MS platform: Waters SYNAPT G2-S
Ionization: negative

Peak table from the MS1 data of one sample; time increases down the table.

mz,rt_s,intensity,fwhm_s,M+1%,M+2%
403.122,119,8.0e2,24,-,-
433.131,119,7.1e2,25,-,-
241.071,119,7.0e2,41,-,-
290.068,123,1.5e3,24,-,-
180.066,123,1.3e3,20,-,-
297.057,123,1.2e3,17,-,-
431.153,123,1.1e3,24,-,-
129.056,123,6.2e2,29,-,-
274.986,128,1.3e3,20,-,-
353.087,128,1.2e3,25,-,-
125.061,131,1.6e3,36,-,-
169.087,131,1.6e3,46,-,-
437.106,131,1.4e3,29,-,-
143.072,131,1.2e3,29,-,-
405.139,131,1.0e3,17,-,-
229.071,131,7.0e2,32,-,-
373.148,131,6.7e2,37,-,-
257.102,136,1.3e3,25,-,-
319.140,136,8.1e2,70,-,-
389.144,136,8.0e2,53,-,-
318.100,136,7.6e2,34,-,-
315.017,140,1.2e3,54,-,-
467.115,140,1.2e3,37,-,-
287.149,140,1.2e3,53,-,-
461.203,140,6.2e2,32,-,-
332.115,144,1.5e3,24,-,-
341.031,144,6.9e2,32,-,-
459.187,144,6.1e2,32,-,-
290.106,148,1.3e3,24,-,-
281.100,148,7.7e2,29,-,-
225.076,152,1.5e3,57,-,-
369.116,152,1.0e3,49,-,-
387.093,152,8.6e2,20,-,-
389.085,152,7.6e2,29,-,-
425.106,156,1.4e3,34,-,-
429.175,156,1.2e3,34,-,-
305.105,156,9.1e2,32,-,-
331.092,156,7.2e2,20,-,-
351.147,160,1.5e3,37,-,-
223.097,160,1.3e3,24,-,-
409.110,160,1.2e3,17,-,-
331.102,160,1.1e3,42,-,-
427.158,165,9.8e2,65,-,-
183.066,165,7.6e2,61,-,-
419.133,168,1.4e3,42,-,-
203.128,168,1.1e3,45,-,-
507.208,168,3.4e2,57,-,-
334.134,177,1.2e3,37,-,-
205.049,180,1.3e3,28,-,-
473.201,185,6.4e2,62,-,-
457.169,185,5.0e2,53,-,-
565.184,185,4.5e2,45,-,-
429.136,188,1.5e3,40,-,-
273.134,188,1.1e3,28,-,-
497.199,188,1.1e3,41,-,-
315.180,188,6.5e2,33,-,-
213.114,188,6.1e2,52,-,-
473.104,188,4.1e2,41,-,-
299.021,193,1.1e3,35,-,-
325.037,193,7.3e2,25,-,-
246.038,193,5.6e2,41,-,-
365.123,193,2.8e2,37,-,-
389.143,197,1.3e3,17,-,-
220.098,197,1.2e3,40,-,-
271.118,197,1.1e3,28,-,-
382.094,197,1.0e3,28,-,-
217.049,197,1.0e3,28,-,-
399.147,197,7.3e2,13,-,-
393.118,197,6.4e2,25,-,-
449.104,197,6.2e2,45,-,-
275.055,197,5.6e2,15,-,-
215.129,197,5.1e2,60,-,-
111.009,197,4.6e2,53,-,-
186.929,197,4.6e2,166,-,-
333.191,197,4.2e2,37,-,-
444.195,197,3.2e2,28,-,-
432.230,202,1.6e3,32,-,-
409.112,202,8.3e2,32,-,-
307.115,202,6.7e2,33,-,-
331.085,202,6.0e2,25,-,-
283.154,202,3.6e2,48,-,-
509.163,202,3.4e2,37,-,-
275.022,205,1.5e3,20,-,-
185.119,205,1.4e3,37,-,-
269.101,205,1.4e3,28,-,-
276.090,205,1.3e3,20,-,-
189.054,205,1.1e3,12,-,-
229.108,205,8.2e2,85,-,-
227.091,205,7.5e2,28,-,-
128.035,205,6.6e2,28,-,-
172.992,205,3.6e2,98,-,-
207.931,205,3.4e2,20,-,-
370.095,209,1.6e3,20,-,-
267.160,209,1.5e3,24,-,-
313.038,209,1.4e3,37,-,-
451.123,209,1.2e3,57,-,-
425.143,209,1.2e3,24,-,-
309.131,209,8.5e2,25,-,-
313.165,209,6.9e2,113,-,-
431.151,209,5.3e2,48,-,-
321.096,209,4.7e2,40,-,-
359.170,209,3.9e2,32,-,-
451.117,213,1.5e3,15,-,-
191.071,213,9.1e2,57,-,-
421.116,213,4.9e2,28,-,-
441.137,213,4.8e2,57,-,-
205.086,213,4.0e2,57,-,-
253.144,213,3.5e2,57,-,-
347.169,217,1.4e3,24,-,-
316.121,217,1.0e3,28,-,-
433.204,217,9.6e2,21,-,-
329.102,217,9.3e2,25,-,-
523.176,217,8.0e2,17,-,-
318.138,217,6.6e2,23,-,-
379.102,217,6.3e2,24,-,-
285.038,217,6.2e2,33,-,-
493.167,217,6.2e2,20,-,-
137.098,217,3.3e2,45,-,-
506.221,222,9.5e2,17,-,-
377.140,222,8.4e2,23,-,-
259.154,222,4.1e2,25,-,-
157.087,222,3.2e2,48,-,-
475.217,222,2.5e2,33,-,-
392.180,225,1.1e3,25,-,-
367.100,225,9.2e2,33,-,-
235.100,225,8.9e2,23,-,-
245.082,225,8.5e2,45,-,-
333.153,225,8.2e2,23,-,-
271.155,230,1.3e3,23,-,-
355.103,230,5.7e2,53,-,-
331.139,230,4.7e2,25,-,-
239.129,233,1.6e3,20,-,-
119.050,233,1.2e3,28,-,-
199.098,233,1.2e3,17,-,-
197.118,233,1.1e3,20,-,-
297.097,233,9.3e2,12,-,-
253.106,233,8.8e2,32,-,-
497.105,233,8.1e2,15,-,-
291.127,233,6.7e2,20,-,-
249.114,233,4.6e2,33,-,-
263.090,237,1.3e3,40,-,-
311.148,237,1.1e3,20,-,-
499.216,237,9.4e2,32,-,-
384.933,237,3.2e2,43,-,-
149.907,237,2.8e2,100,-,-
483.183,237,2.2e2,32,-,-
389.179,242,1.5e3,25,-,-
227.129,242,1.4e3,25,-,-
467.114,242,3.3e2,48,-,-
341.032,245,1.0e3,28,-,-
205.050,245,1.0e3,21,-,-
102.957,245,2.2e2,40,-,-
207.932,245,1.9e2,20,-,-
242.995,250,8.7e2,20,-,-
421.109,250,8.5e2,20,-,-
316.947,250,7.5e2,35,-,-
454.142,250,7.4e2,25,-,-
299.022,250,7.1e2,16,-,-
151.077,250,7.0e2,25,-,-
265.143,250,6.7e2,57,-,-
309.132,253,1.1e3,23,-,-
315.142,253,8.7e2,50,-,-
353.087,253,6.2e2,25,-,-
249.076,253,5.7e2,40,-,-
528.113,253,4.5e2,28,-,-
279.122,253,3.3e2,32,-,-
349.186,253,2.9e2,48,-,-
397.859,253,2.5e2,40,-,-
554.128,258,1.4e3,20,-,-
471.184,258,1.3e3,41,-,-
167.071,258,1.3e3,25,-,-
539.247,258,1.2e3,33,36,-
443.152,258,1.2e3,20,-,-
179.071,258,1.1e3,25,-,-
287.022,258,9.5e2,25,-,-
318.138,258,7.7e2,25,-,-
213.113,258,5.4e2,20,-,-
163.076,258,5.0e2,12,-,-
607.234,258,5.0e2,23,-,-
257.138,258,3.7e2,35,-,-
479.188,258,3.1e2,33,-,-
289.038,258,3.0e2,33,-,-
341.122,262,1.3e3,16,-,-
393.064,262,1.3e3,20,-,-
411.201,262,1.3e3,28,-,-
499.178,262,5.2e2,41,-,-
364.049,265,1.2e3,20,-,-
281.102,265,1.1e3,24,-,-
387.183,265,1.1e3,23,-,-
457.130,265,8.8e2,40,-,-
441.137,265,8.8e2,25,-,-
153.092,265,7.3e2,33,-,-
225.113,270,1.6e3,20,-,-
411.126,270,1.2e3,33,-,-
386.152,270,9.7e2,81,-,-
415.194,270,5.4e2,25,-,-
259.181,270,4.6e2,43,-,-
473.110,273,1.3e3,17,-,-
329.103,273,7.6e2,17,-,-
430.217,273,4.8e2,41,-,-
412.205,273,3.5e2,25,-,-
443.132,278,1.6e3,17,-,-
285.079,278,9.6e2,17,-,-
277.165,278,7.9e2,32,-,-
334.132,278,7.3e2,23,-,-
541.262,278,5.7e2,56,-,-
209.118,278,5.0e2,28,-,-
157.013,278,4.4e2,40,-,-
193.051,282,9.0e2,17,-,-
315.181,282,5.6e2,68,-,-
249.113,282,4.6e2,23,-,-
289.068,282,4.0e2,33,-,-
185.118,286,1.3e3,20,-,-
273.170,286,1.3e3,25,-,-
448.159,286,1.2e3,20,-,-
262.113,286,1.1e3,28,-,-
137.061,286,1.1e3,28,-,-
563.134,286,7.6e2,23,-,-
409.114,286,2.6e2,25,-,-
617.103,290,1.3e3,23,-,-
512.058,290,7.2e2,25,-,-
685.089,290,5.0e2,20,-,-
389.178,290,4.9e2,28,-,-
445.167,290,4.3e2,73,-,-
485.072,293,1.4e3,45,-,-
475.113,293,1.4e3,36,-,-
543.096,293,4.8e2,28,-,-
473.096,293,2.0e2,28,-,-
167.918,298,4.9e2,45,-,-
295.118,298,4.4e2,23,-,-
388.171,298,3.3e2,32,-,-
251.090,298,2.7e2,28,-,-
161.925,298,2.4e2,52,-,-
137.097,302,9.2e2,33,-,-
371.134,302,8.2e2,25,-,-
195.913,302,7.0e2,190,-,-
451.156,302,6.8e2,36,-,-
243.880,302,5.2e2,178,-,-
310.930,302,5.0e2,73,-,-
363.167,302,3.2e2,32,-,-
365.886,302,2.2e2,32,-,-
421.108,302,2.2e2,28,-,-
253.105,306,1.2e3,16,-,-
225.114,306,1.0e3,16,-,-
242.943,306,7.4e2,129,-,-
347.206,306,5.2e2,48,-,-
304.913,306,3.3e2,56,-,-
397.858,306,3.0e2,43,-,-
114.989,306,2.1e2,32,-,-
360.140,306,2.0e2,28,-,-
149.061,310,1.2e3,25,-,-
333.093,310,1.2e3,35,-,-
431.190,310,1.1e3,16,-,-
411.126,310,1.1e3,25,-,-
501.193,310,1.0e3,23,-,-
447.185,310,8.1e2,23,-,-
473.161,310,7.6e2,32,-,-
318.137,310,7.2e2,32,-,-
327.074,310,7.1e2,28,-,-
407.135,310,4.2e2,32,-,-
232.060,310,2.9e2,23,-,-
331.116,314,1.3e3,23,-,-
403.160,314,1.2e3,20,-,-
341.158,314,1.2e3,12,-,-
567.071,314,7.5e2,23,-,-
387.237,314,4.9e2,16,-,-
407.847,314,3.3e2,28,-,-
340.084,318,8.2e2,20,-,-
378.919,318,4.9e2,48,-,-
635.059,318,4.5e2,23,-,-
475.129,318,4.3e2,28,-,-
471.147,318,3.3e2,28,-,-
339.017,318,2.8e2,15,-,-
164.926,318,2.6e2,35,-,-
520.908,318,2.2e2,48,-,-
112.052,318,2.0e2,28,-,-
447.222,321,1.1e3,20,-,-
101.941,321,9.8e2,105,-,-
151.923,321,8.8e2,88,-,-
289.884,321,6.5e2,85,-,-
409.149,321,4.5e2,25,-,-
384.936,321,4.4e2,40,-,-
285.133,321,4.2e2,20,-,-
254.925,321,4.1e2,56,-,-
497.160,321,3.7e2,49,-,-
102.957,321,3.2e2,51,-,-
317.877,321,2.5e2,23,-,-
240.902,321,2.3e2,36,-,-
205.087,326,9.0e2,33,-,-
427.124,326,5.5e2,12,-,-
310.075,326,5.1e2,28,-,-
235.926,330,1.4e3,65,-,-
381.118,330,1.2e3,35,-,-
180.973,330,1.2e3,48,-,-
207.102,330,8.4e2,20,-,-
207.931,330,4.5e2,96,-,-
371.899,330,2.0e2,53,-,-
320.152,334,1.0e3,25,-,-
423.074,334,9.8e2,16,-,-
146.961,334,8.0e2,198,-,-
339.864,334,3.4e2,33,-,-
274.885,334,2.6e2,48,-,-
293.151,338,9.2e2,33,-,-
421.113,338,7.9e2,37,-,-
423.125,343,1.4e3,20,-,-
421.145,343,5.6e2,25,-,-
333.131,343,1.7e2,25,-,-
181.085,346,1.3e3,17,-,-
387.194,346,7.0e2,24,-,-
272.150,346,5.5e2,28,-,-
194.905,346,4.4e2,28,-,-
190.929,346,3.1e2,32,-,-
429.193,346,3.0e2,32,-,-
158.978,346,2.2e2,28,-,-
375.164,350,1.3e3,77,-,-
456.156,350,5.8e2,25,-,-
343.174,354,1.2e3,37,-,-
349.149,354,1.1e3,28,-,-
391.159,354,1.0e3,44,-,-
463.217,354,7.1e2,32,-,-
187.098,354,5.0e2,37,-,-
235.043,354,4.7e2,45,-,-
291.121,354,3.1e2,24,-,-
449.238,358,1.1e3,22,-,-
498.204,358,7.4e2,71,-,-
309.132,358,7.2e2,13,-,-
479.152,358,5.4e2,29,-,-
447.127,358,4.3e2,37,-,-
461.200,358,4.2e2,25,-,-
449.141,363,1.5e3,24,-,-
528.287,363,1.5e3,53,-,-
475.213,363,1.1e3,36,-,-
336.147,363,7.5e2,32,-,-
219.064,363,4.9e2,24,-,-
515.210,363,4.8e2,29,-,-
363.203,366,1.5e3,17,-,-
457.169,366,1.3e3,57,-,-
513.193,366,1.3e3,15,-,-
461.144,366,1.2e3,42,-,-
429.136,366,1.2e3,29,-,-
319.119,366,1.0e3,45,-,-
348.147,366,5.9e2,32,-,-
425.143,371,1.6e3,37,-,-
499.178,371,1.4e3,37,-,-
117.929,371,6.7e2,32,-,-
375.201,371,6.6e2,74,-,-
491.153,371,5.5e2,33,-,-
211.097,371,5.3e2,37,-,-
521.236,375,1.3e3,24,-,-
475.218,375,1.2e3,69,-,-
275.093,375,9.5e2,24,-,-
473.200,375,7.3e2,62,-,-
477.175,375,4.7e2,40,-,-
477.212,378,1.3e3,44,-,-
414.161,378,9.2e2,40,-,-
360.146,378,6.8e2,37,-,-
357.189,378,6.3e2,20,-,-
481.168,378,4.9e2,78,-,-
523.176,383,1.5e3,34,-,-
453.136,383,1.3e3,20,-,-
581.258,383,5.8e2,34,-,-
285.170,387,1.4e3,81,-,-
359.170,387,1.3e3,54,-,-
276.127,387,1.0e3,36,-,-
373.259,387,5.8e2,32,-,-
533.294,391,1.1e3,53,-,-
387.238,391,9.7e2,37,-,-
501.232,391,9.6e2,29,-,-
485.200,391,9.5e2,29,-,-
329.196,391,6.0e2,114,-,-
471.183,391,5.8e2,49,-,-
427.231,391,5.8e2,49,-,-
487.220,391,5.7e2,57,-,-
547.216,395,1.4e3,41,-,-
283.155,395,1.3e3,20,-,-
247.095,395,1.2e3,32,-,-
103.004,395,1.1e3,49,-,-
259.154,395,9.3e2,29,-,-
517.262,395,8.7e2,32,-,-
311.149,395,7.9e2,17,-,-
379.212,395,6.9e2,29,-,-
545.258,395,5.7e2,57,-,-
375.168,395,5.6e2,20,-,-
399.202,395,5.5e2,89,-,-
626.357,400,1.0e3,33,-,-
369.227,400,8.9e2,86,-,-
343.212,400,7.6e2,82,-,-
311.186,400,7.5e2,65,-,-
279.160,400,7.5e2,36,-,-
477.268,400,5.5e2,37,-,-
313.165,403,1.5e3,41,-,-
181.123,403,1.3e3,20,-,-
461.183,403,1.1e3,29,-,-
515.247,403,8.8e2,29,-,-
475.252,403,8.0e2,45,-,-
463.158,403,7.5e2,29,-,-
552.244,403,6.6e2,45,-,-
385.222,403,6.2e2,20,-,-
325.164,403,5.5e2,49,-,-
555.277,403,4.7e2,41,-,-
